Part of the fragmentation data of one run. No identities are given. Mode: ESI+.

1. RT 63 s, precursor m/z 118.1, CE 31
strong (>30%): 72.1

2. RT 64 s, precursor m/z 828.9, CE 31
strong (>30%): 486.7 324.8 810.8 648.9
medium (5-30%): 589.6 487.6 743.4 656.6 343.2 809.6 737.0

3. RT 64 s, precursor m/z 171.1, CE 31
strong (>30%): 124.1
medium (5-30%): 153.0 125.1

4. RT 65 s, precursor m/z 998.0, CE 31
strong (>30%): 486.7 648.7 324.9
medium (5-30%): 828.7 666.8 810.9 810.1 612.7
weak (<5%): 978.9 504.9 731.2

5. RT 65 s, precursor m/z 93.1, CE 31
strong (>30%): 75.0
medium (5-30%): 57.1

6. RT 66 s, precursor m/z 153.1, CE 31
strong (>30%): 136.0 107.1

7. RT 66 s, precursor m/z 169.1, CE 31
strong (>30%): 141.1
medium (5-30%): 152.0 151.1 124.1 126.0 153.0
weak (<5%): 142.1

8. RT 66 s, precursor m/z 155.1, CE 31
strong (>30%): 137.1 138.1
medium (5-30%): 109.1 108.1 107.1 136.2

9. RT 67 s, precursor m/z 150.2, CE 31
strong (>30%): 133.0 104.1

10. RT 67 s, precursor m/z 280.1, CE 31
strong (>30%): 262.2

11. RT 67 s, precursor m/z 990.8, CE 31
strong (>30%): 929.2 782.3 818.1 766.1
medium (5-30%): 811.0 612.7 486.8 925.3

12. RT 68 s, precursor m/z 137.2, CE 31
strong (>30%): 119.1
medium (5-30%): 137.0 65.1 73.1 95.2 90.1 81.2

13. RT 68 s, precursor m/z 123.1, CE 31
strong (>30%): 123.1
medium (5-30%): 81.1 100.7 105.1 95.1 80.2
weak (<5%): 96.0 79.2 93.0 106.0 94.1 67.0 76.1

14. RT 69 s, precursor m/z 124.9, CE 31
strong (>30%): 107.1 97.1 81.2
medium (5-30%): 108.1 96.2 69.2 83.2 125.0 106.1 82.1 79.1 68.1 67.4 95.5

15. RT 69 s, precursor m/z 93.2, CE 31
strong (>30%): 75.2
medium (5-30%): 57.1

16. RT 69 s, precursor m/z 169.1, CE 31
strong (>30%): 141.0 151.0
medium (5-30%): 152.0 123.1 107.2
weak (<5%): 126.1 142.1

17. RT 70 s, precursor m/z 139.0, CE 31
strong (>30%): 121.1
medium (5-30%): 83.1 95.1 93.1
weak (<5%): 81.1

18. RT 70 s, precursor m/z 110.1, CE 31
strong (>30%): 93.2 67.2 81.1 83.2
medium (5-30%): 82.3 92.2 68.2 94.0 110.2
weak (<5%): 91.3 95.2

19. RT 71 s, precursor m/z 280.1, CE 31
strong (>30%): 262.1

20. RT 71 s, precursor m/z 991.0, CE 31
strong (>30%): 648.7 486.3
medium (5-30%): 666.1 487.0 400.9 289.0 325.3 810.9 666.8 426.1
weak (<5%): 426.7 724.3

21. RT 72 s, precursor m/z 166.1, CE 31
strong (>30%): 148.9
medium (5-30%): 120.1 124.1
weak (<5%): 166.1

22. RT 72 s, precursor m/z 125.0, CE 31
strong (>30%): 107.1 97.1
medium (5-30%): 81.1 125.2 69.2 68.1 82.1 106.1 96.1 108.0 83.2 109.0
weak (<5%): 79.1 80.2 98.2

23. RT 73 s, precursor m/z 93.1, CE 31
strong (>30%): 75.2
medium (5-30%): 57.1

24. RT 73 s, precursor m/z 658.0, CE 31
strong (>30%): 608.1 576.0 485.5 557.1 351.1 605.1 625.7 486.4
medium (5-30%): 433.6 576.8 621.1 256.8 629.3 583.4 648.1 399.4 344.4 342.8 398.3 612.1 223.1 528.6

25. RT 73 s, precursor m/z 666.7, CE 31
strong (>30%): 544.0 542.3 525.0 543.3 526.1
medium (5-30%): 486.7 281.1 630.4 488.9 458.9 325.0 523.9 233.1 481.0 512.3 526.8
weak (<5%): 566.1

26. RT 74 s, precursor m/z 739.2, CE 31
strong (>30%): 703.1 647.6 720.3 576.3 694.3 324.8 685.2 529.4 577.2 530.2
medium (5-30%): 558.8 424.5

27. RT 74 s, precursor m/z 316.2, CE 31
strong (>30%): 137.1 154.1
medium (5-30%): 298.2

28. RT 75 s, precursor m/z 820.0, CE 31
strong (>30%): 771.0 738.2 758.3 753.6 681.9
medium (5-30%): 739.7 646.6 764.6 592.7 316.4 547.6 767.3 515.1 780.1 780.9 730.1 737.3 658.2 580.5 690.2 487.0 405.6

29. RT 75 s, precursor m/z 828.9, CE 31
strong (>30%): 648.4 486.5 325.0 810.7 649.1 523.8
medium (5-30%): 738.3 624.9 485.9 487.3 739.4 741.9 387.0 647.0 665.7 503.7 505.5 342.2 340.3 763.4

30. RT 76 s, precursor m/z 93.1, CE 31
strong (>30%): 75.0
medium (5-30%): 57.1

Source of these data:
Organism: Rattus norvegicus
MS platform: Thermo Q Exactive Orbitrap
Study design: Study of cerebral metabolite pools in rat brain after acute cocaine injection and after withdrawal following repeated cocaine, compared with controls.
Material: brain tissue
Method: positive mode, reversed phase C18-PFP
This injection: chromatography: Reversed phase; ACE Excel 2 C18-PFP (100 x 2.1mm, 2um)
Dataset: Cocaine administration and withdrawal
Accession: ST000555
